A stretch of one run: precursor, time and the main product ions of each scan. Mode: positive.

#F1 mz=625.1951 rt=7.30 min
593.1681 [100.0]
625.1954 [95.4]
180.1035 [10.1]
96.8594 [8.7]

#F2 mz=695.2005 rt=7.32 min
695.2029 [100.0]
141.8830 [13.3]
118.0325 [13.0]
538.9753 [12.3]
198.2002 [12.3]
74.9881 [12.1]
164.9780 [10.9]

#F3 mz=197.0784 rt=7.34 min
91.9563 [100.0]
119.9516 [50.0]
90.9483 [22.8]
105.9354 [15.7]
141.8220 [12.5]
105.1014 [12.1]
118.9436 [11.7]
181.0463 [11.6]
89.8857 [11.5]
128.8748 [11.4]
102.9487 [10.1]

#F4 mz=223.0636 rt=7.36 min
173.5212 [100.0]
196.2560 [6.9]
60.4122 [6.6]
150.6661 [6.0]
144.0247 [6.0]
125.6297 [5.9]
77.2324 [5.9]
77.5851 [5.9]
109.6729 [5.8]
59.8252 [5.6]
71.1412 [5.5]
110.6320 [5.4]
50.4866 [5.3]
158.1364 [5.2]

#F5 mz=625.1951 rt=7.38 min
593.1707 [100.0]
625.1981 [58.1]
412.2560 [9.5]
217.2188 [9.2]
59.9989 [7.7]

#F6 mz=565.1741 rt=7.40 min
533.1483 [100.0]
565.1795 [71.7]
154.9536 [11.9]
398.0865 [11.3]
301.0914 [11.1]
272.8570 [10.7]
63.9579 [10.7]
72.9667 [9.6]
50.0737 [9.4]

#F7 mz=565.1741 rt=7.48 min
533.1487 [100.0]
565.1798 [55.6]
384.2465 [10.5]
50.9994 [9.7]
412.2400 [9.0]
355.3638 [8.8]
88.9320 [8.4]
164.8155 [8.1]

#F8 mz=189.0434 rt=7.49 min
84.9599 [100.0]
104.9635 [9.4]
102.9711 [9.3]
74.9482 [8.7]

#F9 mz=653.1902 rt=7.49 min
653.1917 [100.0]
70.0831 [12.3]
489.8803 [12.0]
575.3497 [11.9]
331.9797 [11.0]
385.9273 [10.6]
316.2481 [10.4]
590.3827 [10.3]
182.1371 [10.0]
115.9711 [9.3]

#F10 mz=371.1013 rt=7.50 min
91.0581 [100.0]
285.0111 [66.7]
339.8062 [23.5]
345.3981 [22.9]
81.9711 [22.5]
50.0679 [21.8]

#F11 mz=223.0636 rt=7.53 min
173.5256 [100.0]
173.5162 [26.2]
73.6408 [5.1]
77.2872 [5.0]
192.4180 [4.8]
97.4996 [4.7]
147.0308 [4.6]
165.2402 [4.5]
219.6424 [4.5]
168.0809 [4.3]
56.4365 [4.3]
87.9467 [4.2]

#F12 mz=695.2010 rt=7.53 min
695.2007 [100.0]
593.1725 [12.9]
384.8002 [9.8]
405.1142 [8.5]
241.9402 [8.5]
655.0730 [8.2]
446.4607 [8.0]
399.1242 [8.0]
304.9247 [7.7]
51.9646 [7.1]

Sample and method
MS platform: Thermo Fusion
Material: metabolite standards
Run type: standard
Study: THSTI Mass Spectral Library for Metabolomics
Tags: metabolomics, standards
